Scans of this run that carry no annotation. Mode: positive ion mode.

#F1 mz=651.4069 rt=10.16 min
559.2702(999)
158.9648(311)
634.2936(286)
588.2782(282)
633.2963(282)
560.2764(279)
649.4354(243)
475.2183(224)
162.1357(217)
503.2441(217)
362.9214(203)
485.2285(192)
635.2954(192)
488.2126(181)

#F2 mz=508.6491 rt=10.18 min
397.2425(999)
505.4586(902)
270.3114(805)
506.5613(790)
371.1517(757)
268.2865(709)
429.1877(693)
465.5188(693)
372.8693(660)
471.7831(660)
346.7894(644)
226.9564(628)
469.3353(612)
441.8045(596)

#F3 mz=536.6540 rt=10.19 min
495.2971(999)
496.3014(380)
497.3033(123)
497.3386(70)
284.2932(62)
172.7935(61)
173.1547(51)
188.0976(51)
270.3277(51)
202.9977(47)
262.9189(46)
453.7875(46)
129.9838(44)
184.8907(44)

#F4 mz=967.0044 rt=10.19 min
494.5622(999)
495.5667(330)
496.5700(118)
495.3000(84)
496.2979(81)
226.9523(61)
68.9501(44)
332.9019(43)
240.9172(42)
523.5955(41)
352.8884(40)
911.6683(39)
492.3846(38)
493.5392(37)

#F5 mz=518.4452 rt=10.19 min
473.3124(999)
361.1916(662)
305.1259(402)
270.3124(245)
417.2402(191)
474.3186(174)
417.2481(169)
516.5226(169)
158.9611(166)
362.1911(139)
516.3362(139)
362.9181(129)
485.8048(119)
133.0880(114)

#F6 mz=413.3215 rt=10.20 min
410.4713(999)
301.1345(721)
371.1557(606)
411.4668(540)
303.1443(336)
135.1137(319)
393.3372(319)
411.3972(319)
136.1196(311)
371.1995(311)
245.0681(303)
348.9776(286)
411.2588(286)
411.3069(246)

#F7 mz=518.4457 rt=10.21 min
473.3147(999)
305.1267(834)
361.1885(740)
474.3233(669)
362.1968(344)
249.0625(335)
175.9629(316)
515.3295(302)
417.2480(269)
163.1404(226)
400.9958(217)
468.8742(207)
281.0500(203)
516.2985(203)

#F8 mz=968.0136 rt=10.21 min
494.5635(999)
495.5660(292)
495.2964(226)
496.5722(138)
226.9514(108)
158.9594(95)
497.3060(61)
496.2990(53)
352.8905(49)
242.9324(48)
835.6740(44)
359.0237(42)
447.9035(41)
430.8962(40)

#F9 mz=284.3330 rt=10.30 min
284.3288(999)
266.2874(439)
227.0381(383)
252.2647(354)
265.2741(347)
95.0869(340)
244.8882(340)
182.1844(326)
111.1172(319)
271.1440(319)
190.1018(312)
242.0933(298)
211.8575(291)
273.1401(276)

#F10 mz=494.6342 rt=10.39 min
226.9524(999)
492.5473(833)
270.3182(366)
243.2846(349)
158.9934(289)
430.9122(272)
309.2806(268)
457.7712(259)
462.0177(234)
241.2771(230)
216.9242(225)
324.1908(221)
362.9203(217)
427.2662(217)

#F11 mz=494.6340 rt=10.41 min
242.2806(999)
226.9491(803)
492.5471(737)
270.3125(624)
427.2815(410)
271.3214(404)
362.9277(398)
149.1413(392)
492.2953(392)
171.8405(380)
492.8038(363)
216.0287(351)
437.2414(339)
492.1123(333)

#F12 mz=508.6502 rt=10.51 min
270.3176(999)
226.9365(890)
336.7819(712)
369.1642(712)
256.2986(698)
158.9622(684)
184.8889(684)
420.8324(657)
507.0096(657)
451.7793(630)
233.1089(616)
442.2920(616)
377.2223(602)
439.8177(602)

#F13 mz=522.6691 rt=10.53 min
480.5144(999)
388.8479(696)
520.5760(531)
184.8927(382)
347.0369(382)
320.8632(348)
458.0703(348)
270.3162(337)
464.5312(314)
520.3641(303)
520.1599(297)
255.2414(285)
515.3281(280)
226.9506(274)

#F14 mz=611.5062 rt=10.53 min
609.4363(999)
609.3223(801)
609.3610(760)
226.9495(520)
474.9496(454)
431.9102(446)
269.8706(413)
567.3304(405)
578.2625(388)
581.2563(388)
273.9069(372)
451.0058(372)
227.9535(363)
405.1241(363)

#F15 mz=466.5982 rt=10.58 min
265.9593(999)
226.9503(906)
463.7671(895)
404.3661(708)
240.2565(662)
393.2068(604)
464.3134(569)
253.1211(546)
427.2560(522)
87.9970(511)
318.8875(511)
309.8965(500)
242.2909(488)
242.9074(488)

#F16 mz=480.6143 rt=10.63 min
441.2908(999)
256.2602(752)
172.1741(658)
443.2907(576)
373.7151(564)
442.3074(541)
257.2621(517)
285.3266(517)
439.1105(517)
443.3201(505)
439.1606(494)
194.9498(482)
242.2799(482)
334.1954(482)

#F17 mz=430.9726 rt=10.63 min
226.9492(999)
158.9641(281)
429.3189(193)
311.2952(162)
429.3766(123)
263.1286(104)
119.0864(87)
362.0958(82)
392.1461(82)
309.9387(80)
312.2976(76)
175.1112(75)
428.8290(75)
385.2953(73)

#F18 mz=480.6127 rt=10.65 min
256.2635(999)
442.2959(671)
441.2944(559)
287.1189(503)
345.1859(487)
478.2824(432)
335.1473(424)
446.2892(424)
129.9889(416)
228.2318(383)
478.7774(383)
144.9328(375)
172.1564(375)
186.1898(359)

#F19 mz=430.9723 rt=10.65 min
226.9496(999)
429.3161(216)
158.9653(209)
429.3816(94)
235.1122(89)
430.9681(87)
311.2797(85)
261.1350(84)
428.2889(80)
428.7276(78)
228.9614(77)
108.8489(70)
392.3209(70)
415.2533(68)

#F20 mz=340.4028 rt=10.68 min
338.3379(999)
340.4004(662)
142.9384(599)
135.0002(587)
338.2057(549)
235.1349(524)
302.1364(524)
247.8765(500)
94.0510(437)
338.1169(412)

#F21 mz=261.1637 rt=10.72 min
259.1141(999)
219.1202(838)
128.1074(822)
141.0249(806)
190.9882(757)
259.2860(741)
256.3069(725)
196.0795(709)
219.0978(693)
259.0696(693)
258.0995(677)
259.0382(677)
180.9850(645)
192.8574(628)

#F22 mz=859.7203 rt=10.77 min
441.2925(999)
442.3015(297)
438.5017(149)
226.9459(120)
439.4987(120)
252.8739(93)
321.8686(87)
175.1346(80)
388.2379(79)
430.9007(77)
728.8745(76)
584.4440(73)
469.4208(70)
791.4752(69)

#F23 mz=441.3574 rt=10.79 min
438.5014(999)
439.5047(767)
371.1607(299)
438.2396(296)
296.9803(190)
404.8265(155)
357.1480(149)
158.9643(146)
439.1104(146)
261.8968(144)
175.1006(135)
260.8864(132)
428.1739(132)
306.8950(129)

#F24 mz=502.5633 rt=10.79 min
184.8851(999)
226.9465(867)
456.8334(855)
277.0770(831)
388.8454(758)
227.9625(698)
368.2490(662)
370.3256(590)
185.8905(554)
461.0296(554)
252.8747(542)
357.1480(542)
437.2274(542)
264.9232(530)

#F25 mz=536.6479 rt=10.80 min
226.9459(999)
453.8320(755)
318.7942(566)
256.2610(555)
265.9584(555)
306.8282(555)
404.9907(544)
468.7878(533)
481.2709(533)
492.8969(511)
122.0978(477)
534.5447(477)
534.8484(477)
129.9870(466)

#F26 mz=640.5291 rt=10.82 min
226.9458(999)
311.3035(802)
355.3456(710)
430.9201(683)
624.1157(644)
158.9684(631)
569.3029(618)
637.9901(618)
448.9112(604)
506.4343(604)
376.8616(591)
301.1451(578)
420.9125(578)
579.8551(578)

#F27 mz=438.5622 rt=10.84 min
214.2590(999)
436.9596(653)
282.9197(640)
399.2623(614)
310.1928(602)
371.1536(576)
372.1570(563)
436.2663(563)
252.8789(551)
301.0732(551)
400.1988(551)
269.1363(538)
169.0143(525)
315.1617(525)

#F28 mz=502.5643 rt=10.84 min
226.9495(999)
500.5232(464)
184.8869(406)
388.8639(367)
165.0099(335)
299.1295(322)
459.2010(322)
266.0176(309)
437.2403(303)
499.3654(290)
500.9652(290)
236.1392(284)
466.3076(277)
243.9398(264)

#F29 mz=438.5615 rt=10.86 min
371.1653(999)
286.0683(723)
194.9008(666)
186.8997(562)
186.2174(539)
437.0511(539)
196.1782(528)
158.9691(517)
228.9920(517)
306.9115(517)
419.2665(517)
253.1195(505)
322.1495(505)
242.2735(482)

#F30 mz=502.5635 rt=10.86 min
500.5125(999)
320.8612(826)
388.8523(685)
390.8541(462)
368.7669(421)
355.1221(396)
265.9494(380)
227.9520(372)
182.8839(355)
334.1250(355)
437.2449(355)
500.3600(355)
226.9530(347)
346.8006(347)

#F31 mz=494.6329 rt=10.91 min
226.9498(999)
242.2822(804)
492.5514(583)
362.9321(508)
271.3079(296)
294.9460(251)
270.3145(241)
491.4429(228)
277.8569(225)
453.8334(205)
158.9628(186)
455.3095(179)
454.2914(176)
393.9819(173)

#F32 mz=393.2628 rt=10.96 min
158.9627(999)
362.1810(413)
226.9413(393)
90.9794(372)
149.0235(372)
258.9627(365)
350.0322(303)
159.9742(296)
350.8129(296)
191.9199(290)
352.8154(290)
158.0994(276)
184.8862(276)
349.2656(276)

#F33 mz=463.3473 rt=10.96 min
226.9516(999)
158.9646(965)
395.3469(746)
226.9832(390)
326.8699(363)
460.7757(349)
419.3109(335)
353.6981(328)
369.1719(322)
282.3072(315)
275.0779(301)
460.3913(301)
450.5420(294)
227.9811(287)

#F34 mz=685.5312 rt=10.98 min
683.4377(999)
226.9463(264)
158.9620(129)
323.1529(110)
218.9105(100)
313.2169(98)
175.0326(90)
313.2486(88)
377.2677(86)
436.3716(86)
210.0391(84)
617.3679(84)
622.9123(84)
107.9640(82)

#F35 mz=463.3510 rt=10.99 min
226.9486(999)
190.9143(372)
461.2853(372)
460.7797(366)
373.7236(353)
438.3569(353)
270.3086(346)
262.8612(320)
327.8672(320)
402.4085(320)
158.9663(313)
352.0522(313)
90.9773(294)
281.7516(294)

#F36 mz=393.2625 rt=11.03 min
390.3646(999)
251.0800(753)
329.2446(622)
158.9614(594)
226.9529(579)
346.7839(564)
330.2167(536)
391.2523(449)

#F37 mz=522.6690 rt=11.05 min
480.5095(999)
455.3079(439)
388.8564(353)
320.8644(325)
184.8882(230)
270.3161(224)
481.5160(224)
520.5760(218)
520.4756(202)
323.6821(168)
279.8037(162)
282.9517(157)
224.1113(151)
252.8764(151)

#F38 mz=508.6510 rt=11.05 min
421.2168(999)
506.5461(937)
439.1515(886)
226.9498(786)
505.2604(724)
188.0977(687)
271.3196(687)
409.9443(687)
473.4227(674)
240.2661(637)
371.1647(637)
489.0388(637)
298.2888(624)
373.2116(612)

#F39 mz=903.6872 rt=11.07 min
226.9490(999)
538.2576(445)
625.2576(357)
565.2361(276)
537.2510(225)
634.8730(202)
770.8309(194)
566.2460(180)
607.2477(177)
566.8885(157)
581.2827(155)
362.9201(132)
521.2492(124)
294.9366(121)

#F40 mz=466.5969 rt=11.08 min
463.7715(999)
464.2692(720)
463.3163(700)
463.2715(670)
400.9837(580)
463.8028(580)
284.8259(520)
265.9607(430)
390.8545(430)
463.7385(430)
129.9816(420)
464.5180(420)
259.8974(410)
240.2664(390)

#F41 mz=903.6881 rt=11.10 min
625.2659(999)
226.9497(843)
565.2427(664)
538.2626(535)
537.2476(402)
503.2418(348)
362.9226(322)
626.2654(301)
886.5688(298)
521.2517(285)
566.2397(275)
885.5557(275)
430.9041(272)
608.2444(247)

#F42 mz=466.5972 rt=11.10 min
464.2815(999)
463.7723(845)
464.1693(717)
254.2980(691)
158.9748(640)
197.0259(627)
242.2852(589)
424.4370(576)
214.2510(563)
226.9449(563)
276.1577(563)
271.9867(538)
283.1867(525)
270.3056(500)

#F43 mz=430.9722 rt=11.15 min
226.9492(999)
158.9605(177)
429.3120(131)
294.9341(121)
397.2496(111)
311.2887(109)
428.7416(97)
391.2827(91)
166.8158(89)
99.1221(87)
265.9766(85)
416.2451(83)
315.1522(79)
159.9681(77)

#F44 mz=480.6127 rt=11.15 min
256.2631(999)
441.2834(979)
442.2916(839)
256.2905(779)
239.1408(510)
242.2762(489)
228.2199(479)
477.3009(440)
243.2763(430)
321.1263(430)
447.7383(430)
477.2140(430)
176.0470(420)
270.3174(410)

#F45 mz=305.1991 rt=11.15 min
303.1418(999)
303.1818(980)
74.9119(961)
303.0968(826)
270.7298(769)

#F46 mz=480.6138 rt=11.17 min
441.2904(999)
442.2933(692)
256.2610(653)
228.2714(538)
212.2277(519)
413.2547(519)
412.7492(500)
128.1480(471)
222.0482(461)
229.2437(461)
242.2832(442)
303.9486(442)
289.1819(413)
170.9671(394)

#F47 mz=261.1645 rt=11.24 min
141.0557(999)
223.8550(828)
259.0127(699)
259.1126(699)
240.8648(656)
173.1024(628)
138.0792(614)
178.9799(599)
259.0848(599)
254.9864(528)

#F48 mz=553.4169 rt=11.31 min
497.2772(999)
498.2823(239)
551.3516(117)
508.5457(86)
551.6199(64)
499.2813(53)
550.6233(51)
287.1426(43)
385.1636(43)
441.2130(40)
515.2875(40)
500.2876(39)
539.3015(39)
198.2208(34)

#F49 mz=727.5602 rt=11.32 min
685.4344(999)
686.4341(820)
226.9526(396)
524.8311(333)
242.9272(299)
525.0057(261)
704.4612(251)
337.8453(246)
405.9302(241)
243.1692(236)
227.9448(227)
339.8565(217)
267.9748(212)
441.3338(212)

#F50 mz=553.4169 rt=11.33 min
497.2780(999)
498.2811(365)
551.3529(220)
550.6263(157)
551.6309(83)
499.2837(82)
508.5450(72)
441.2176(68)
352.8976(56)
442.2183(48)
551.8120(48)
509.5480(43)
551.5266(41)
227.2565(38)

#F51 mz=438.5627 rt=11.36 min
371.1616(999)
214.2544(609)
369.1896(536)
389.7635(504)
330.0304(414)
217.2566(390)
108.0574(382)
300.0871(382)
369.2715(382)
298.3211(374)
358.3131(374)
343.1853(357)
312.3169(349)
197.2220(341)

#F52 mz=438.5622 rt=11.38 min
371.1591(999)
436.4511(530)
244.2843(500)
304.1405(500)
370.9744(500)
271.3209(490)
341.2039(459)
285.0922(449)
242.2807(428)
395.2431(428)
195.8600(418)
373.1702(418)
158.9586(408)
215.2601(408)

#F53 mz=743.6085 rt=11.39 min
158.9622(999)
741.6727(723)
741.4797(714)
605.8943(676)
608.8681(657)
226.9485(628)
243.1658(600)
135.0100(523)
354.3940(495)
362.9533(495)
427.2246(457)
373.2278(438)
534.5649(438)
613.8479(438)

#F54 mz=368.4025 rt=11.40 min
282.3141(999)
326.3387(546)
308.3240(516)
283.3164(428)
366.1376(369)
300.9693(260)
241.8298(214)
235.0874(206)
324.3309(193)
327.3427(189)
250.8534(185)
219.1431(180)
288.0296(176)
320.8627(168)

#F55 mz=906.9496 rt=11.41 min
226.9505(999)
903.5571(322)
904.5680(229)
362.9274(211)
538.2532(209)
430.9122(207)
227.9520(180)
770.8524(176)
446.8982(160)
265.9601(158)
634.8773(140)
702.8605(130)
521.2600(128)
566.8718(126)

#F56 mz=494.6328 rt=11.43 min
226.9503(999)
455.3063(355)
242.2810(346)
492.5434(233)
158.9594(226)
243.2854(187)
430.9057(185)
271.3145(161)
452.4708(159)
362.9320(157)
453.7929(157)
252.0086(124)
441.9186(124)
463.2985(124)

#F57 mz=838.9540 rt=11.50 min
226.9485(999)
702.8611(350)
362.9266(334)
430.9099(274)
498.8932(227)
566.8821(227)
567.8871(158)
634.8688(156)
771.4706(152)
158.9619(129)
495.5647(123)
494.5691(115)
294.9366(111)
173.0711(110)

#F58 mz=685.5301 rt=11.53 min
683.4342(999)
226.9513(270)
430.9104(217)
265.9619(182)
176.9867(138)
283.2406(138)
271.0852(135)
329.2459(129)
349.9090(127)
620.9174(124)
336.9241(121)
350.8217(121)
547.2567(121)
207.8446(110)

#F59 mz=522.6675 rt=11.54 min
520.5762(999)
270.3139(684)
271.3156(522)
298.2787(373)
226.9437(333)
354.2548(292)
520.4335(257)
240.2681(252)
510.0732(243)
268.2641(239)
388.8459(239)
273.7023(207)
386.1871(207)
403.1992(207)

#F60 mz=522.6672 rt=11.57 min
520.4298(999)
520.5819(491)
298.2730(347)
226.9537(338)
270.3152(319)
270.2427(234)
464.5205(204)
348.9040(175)
271.3168(163)
216.9216(161)
299.2781(149)
254.2851(145)
430.9096(142)
184.8901(133)

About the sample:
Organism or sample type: Cyanobacteria
MS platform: maXis
Preparation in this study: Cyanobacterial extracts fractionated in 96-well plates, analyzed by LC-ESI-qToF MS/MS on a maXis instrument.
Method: LC-ESI-qToF MS/MS, maXis
Project: Cyanobacteria
